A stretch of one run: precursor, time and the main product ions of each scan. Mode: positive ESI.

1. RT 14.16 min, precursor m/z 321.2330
mass	rel_int
81.069	1938
95.083	1465
105.067	1749
131.086	1243
133.101	10000
134.106	969
135.116	864
145.099	1064
147.115	1107
159.116	7188
160.118	1707
175.148	938
187.148	1180
195.139	1075
199.150	1138
213.162	1265
215.138	875
225.171	875
227.177	1169
229.194	3162
230.205	1043
245.189	1497
273.226	2255
274.221	875
275.238	5024
276.239	2002
301.216	1223
302.214	927

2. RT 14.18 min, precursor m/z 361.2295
mass	rel_int
91.055	417
93.069	1068
95.050	484
95.085	897
105.070	484
107.086	566
109.099	447
119.087	539
121.099	616
131.083	812
133.101	10000
134.105	817
135.117	442
143.086	574
145.100	1135
147.115	629
157.099	365
159.118	854
173.132	668
185.133	706
189.161	512
199.145	1003
227.181	599
255.210	2225
265.194	589
283.203	837
301.213	1469
303.233	482

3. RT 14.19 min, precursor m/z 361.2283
mass	rel_int
81.069	590
91.054	482
93.069	573
95.086	1108
105.069	1027
107.086	728
119.087	629
121.101	654
131.086	415
133.101	10000
134.103	1110
135.119	457
145.103	911
147.115	659
159.119	728
161.132	573
173.135	476
185.131	605
187.146	620
199.149	626
201.165	510
213.163	411
227.181	661
255.208	2344
256.215	605
283.208	893
301.216	895
303.227	387

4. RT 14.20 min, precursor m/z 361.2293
mass	rel_int
81.068	523
93.070	469
95.084	631
105.070	652
107.084	698
109.100	434
119.085	720
121.100	441
131.084	373
133.101	10000
134.104	974
135.116	373
145.102	802
147.117	521
157.102	414
159.116	933
161.133	509
171.116	453
173.132	612
185.134	447
199.146	815
209.136	453
213.163	443
227.180	635
255.211	2817
256.213	628
283.204	848
301.214	1142

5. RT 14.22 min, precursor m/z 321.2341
mass	rel_int
81.069	715
83.083	457
85.064	440
95.085	659
105.070	575
107.084	389
133.100	1783
135.119	394
145.101	381
147.117	370
149.132	306
159.117	10000
160.121	1317
161.130	457
163.146	383
173.128	886
187.149	864
229.195	4199
230.199	740
257.223	407
275.235	7246
276.246	1201
303.230	348

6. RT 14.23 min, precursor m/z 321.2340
mass	rel_int
81.070	696
83.086	421
85.063	331
91.053	396
95.085	822
99.079	379
105.074	390
107.084	455
109.102	307
133.100	1472
145.102	405
147.116	344
159.116	10000
160.118	1136
161.131	340
163.149	338
173.130	425
187.150	851
229.194	3853
230.198	781
257.228	665
275.236	7646
276.242	1975
277.243	300

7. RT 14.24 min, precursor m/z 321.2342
mass	rel_int
81.069	528
83.087	369
85.064	373
95.085	369
105.070	325
133.102	825
159.117	10000
160.119	1010
163.148	448
173.133	341
187.148	682
229.195	3486
230.198	692
257.227	399
275.236	7134
276.239	1536

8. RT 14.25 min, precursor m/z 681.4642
mass	rel_int
275.236	10000
276.242	1738
301.214	1154
303.229	1228
304.234	353
321.244	3855
322.242	1340

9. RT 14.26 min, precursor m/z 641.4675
mass	rel_int
275.236	10000
276.241	1884
303.233	839
321.242	3638
322.248	826

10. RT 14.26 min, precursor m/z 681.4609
mass	rel_int
275.237	10000
276.237	1691
301.217	1046
303.232	1178
304.233	406
321.243	4087
322.245	1232
343.225	326

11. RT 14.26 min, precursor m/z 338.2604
mass	rel_int
159.116	3391
160.119	390
187.145	328
229.197	2090
230.197	349
257.225	425
275.237	10000
276.241	1942
303.232	416

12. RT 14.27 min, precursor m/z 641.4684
mass	rel_int
275.237	10000
276.240	2219
303.234	796
304.232	331
321.241	4387
322.244	844

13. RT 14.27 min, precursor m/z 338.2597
mass	rel_int
133.101	356
159.117	3096
160.118	479
229.195	2107
230.200	388
257.226	593
275.236	10000
276.242	2173
303.230	360

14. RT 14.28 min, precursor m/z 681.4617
mass	rel_int
275.237	10000
276.240	2391
301.211	1642
302.221	438
303.234	1615
304.238	457
321.242	5312
322.242	1268
343.217	499
361.239	430
665.394	305

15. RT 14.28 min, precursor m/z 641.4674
mass	rel_int
275.237	10000
276.240	2307
303.231	793
321.243	3743
322.244	952

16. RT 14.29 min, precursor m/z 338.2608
mass	rel_int
133.101	372
159.116	2793
160.118	337
187.147	355
229.195	2343
230.196	331
257.224	391
275.236	10000
276.243	1925

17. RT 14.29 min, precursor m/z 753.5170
mass	rel_int
133.102	740
275.240	995
303.231	10000
304.238	1624
321.240	1105
415.283	1411
416.303	352

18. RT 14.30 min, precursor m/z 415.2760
mass	rel_int
93.071	347
95.085	341
105.072	448
107.085	317
109.109	353
113.058	359
131.082	311
133.101	10000
134.105	1219
134.136	359
147.118	544
149.021	538
161.131	412
173.130	490
187.147	717
189.110	383
191.122	460
195.138	305
207.134	490
221.156	305
285.219	466
303.232	3772
304.236	1237
305.239	370
319.256	430
335.204	305

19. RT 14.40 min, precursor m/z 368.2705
mass	rel_int
81.070	493
85.064	729
95.086	2064
105.072	871
107.085	606
123.119	909
133.101	10000
134.104	994
139.117	635
145.095	1439
147.116	1089
159.114	1960
161.129	1108
173.129	814
175.151	635
177.130	966
178.131	540
181.124	587
185.136	597
199.147	956
215.181	2207
217.156	511
245.201	587
255.212	2708
256.219	625
273.218	4819
274.224	1250
275.205	928

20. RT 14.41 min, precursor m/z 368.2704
mass	rel_int
81.070	577
85.065	890
93.069	402
95.085	1560
99.077	369
107.084	786
109.101	357
119.087	491
121.105	491
123.115	748
133.102	10000
134.107	700
135.115	465
139.113	748
147.114	983
159.116	1407
161.133	905
177.129	949
199.150	626
203.195	357
215.178	1862
216.182	592
227.180	629
245.192	417
255.207	3149
256.214	533
273.221	5127
274.226	968

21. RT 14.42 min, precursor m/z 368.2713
mass	rel_int
81.069	756
85.063	914
93.071	359
95.085	790
105.069	569
107.083	630
109.100	359
119.085	525
121.100	352
123.114	483
133.101	10000
134.107	784
139.111	485
147.116	550
159.118	1283
161.131	546
173.130	564
175.144	392
177.126	776
199.150	665
200.152	341
215.179	2583
216.186	464
227.184	550
255.210	2423
256.209	548
273.222	5850
274.224	730

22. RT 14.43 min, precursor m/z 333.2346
mass	rel_int
81.071	1249
91.052	620
93.069	684
95.086	1059
99.078	439
105.070	814
106.085	470
107.086	1004
109.100	494
119.083	614
121.098	424
123.114	629
133.101	10000
134.108	549
139.110	559
143.083	435
147.119	1268
155.083	445
159.115	1364
161.135	649
174.135	405
185.131	664
215.183	1459
216.182	470
243.166	500
255.207	1509
256.211	709
273.222	859

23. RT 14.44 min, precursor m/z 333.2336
mass	rel_int
81.071	816
85.064	765
91.052	707
95.086	1721
105.070	1216
107.084	555
109.103	728
119.087	1527
121.101	1132
123.118	606
133.100	10000
134.104	947
139.115	471
145.101	500
147.114	1207
159.116	1536
161.133	665
173.131	829
175.148	459
185.131	505
187.150	539
199.148	1346
213.167	547
215.180	1742
216.181	459
255.208	1312
273.217	1350
274.225	505

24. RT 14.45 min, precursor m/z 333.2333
mass	rel_int
81.070	1586
85.064	643
91.056	706
93.071	550
95.086	1378
105.072	947
107.085	958
109.102	679
119.087	925
121.101	825
123.117	490
133.101	10000
134.107	876
139.116	435
145.100	1103
147.115	1162
159.118	1426
161.132	928
173.134	643
177.125	583
185.144	442
187.149	546
199.151	587
215.180	2639
227.176	446
255.207	1575
273.216	2169
274.219	531

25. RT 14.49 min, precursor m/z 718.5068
mass	rel_int
227.121	414
255.212	420
273.222	10000
274.222	2400
287.239	301
299.215	323
301.242	516
303.236	329
333.238	3069
334.251	335
335.235	789
350.265	942
351.269	601
361.207	369
368.279	4436
369.287	1072
369.366	403
683.536	329

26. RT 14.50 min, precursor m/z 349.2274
mass	rel_int
81.067	1364
91.055	2013
95.085	855
115.076	1050
133.101	10000
134.105	1321
135.116	1299
143.079	887
145.102	1428
147.113	1483
149.134	1385
159.115	2695
161.135	1277
173.132	1115
179.100	1417
183.113	1158
187.150	1526
215.175	1895
243.201	1515
253.199	5293
254.193	1234
271.205	6104
272.206	2046
273.228	1234
289.214	3550
299.209	1364
313.211	1829
314.219	1093

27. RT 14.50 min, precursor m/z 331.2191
mass	rel_int
81.067	776
91.054	359
93.069	810
95.086	1083
105.073	513
107.085	786
109.101	451
119.086	839
121.099	494
123.114	988
131.083	451
133.101	10000
143.079	432
145.103	570
147.118	969
159.117	2042
161.132	470
171.116	489
173.130	561
185.130	551
199.150	585
213.169	508
215.181	1006
253.194	992
255.207	1808
271.217	638
273.218	2450
313.204	499

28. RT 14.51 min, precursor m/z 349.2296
mass	rel_int
81.070	1025
91.054	1084
95.088	946
105.068	1143
107.084	900
109.099	992
131.090	1334
133.102	10000
134.108	999
135.121	946
145.098	1176
147.117	1110
157.106	966
159.119	2805
161.131	1084
173.131	939
179.106	1031
201.131	1288
213.167	900
215.178	939
243.176	2325
243.206	2247
253.196	5347
271.204	8047
272.211	2418
289.218	7363
290.219	1019
299.203	1649

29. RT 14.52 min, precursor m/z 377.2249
mass	rel_int
79.054	1492
91.055	932
93.071	1475
105.069	1339
107.084	1517
109.065	627
111.082	771
119.088	1187
125.061	779
131.084	695
133.102	1517
135.116	10000
137.098	610
145.100	1076
147.117	6865
148.118	1805
159.116	779
161.129	839
163.145	797
171.113	746
175.153	746
183.106	814
185.134	1339
199.150	1152
201.162	703
209.139	644
225.160	916
243.181	1246

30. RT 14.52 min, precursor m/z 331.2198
mass	rel_int
81.069	548
85.064	429
93.072	631
95.085	1346
105.070	482
119.082	578
121.101	923
133.101	10000
133.153	620
134.103	1084
135.115	643
145.103	637
147.116	703
159.117	1763
161.131	923
173.136	786
185.132	447
199.146	870
213.168	608
215.179	1882
225.169	554
227.148	459
227.183	572
253.198	1144
255.205	584
271.202	851
273.222	1245
313.215	726

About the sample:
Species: Eremophila simulans
Instrument: micrOTOF-Q II
Study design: Leaf extracts of 291 species and subspecies of the plant tribe Myoporeae, mainly Eremophila, were profiled by untargeted LC-MS/MS to build a molecular network of chemical diversity. Samples are grouped by phylogenetic clade, leaf traits, pollination, distribution and traditional use. Pooled QC samples are included.
Phylogenetic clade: h12
Setting: eremean
Material: leaf extract
Project: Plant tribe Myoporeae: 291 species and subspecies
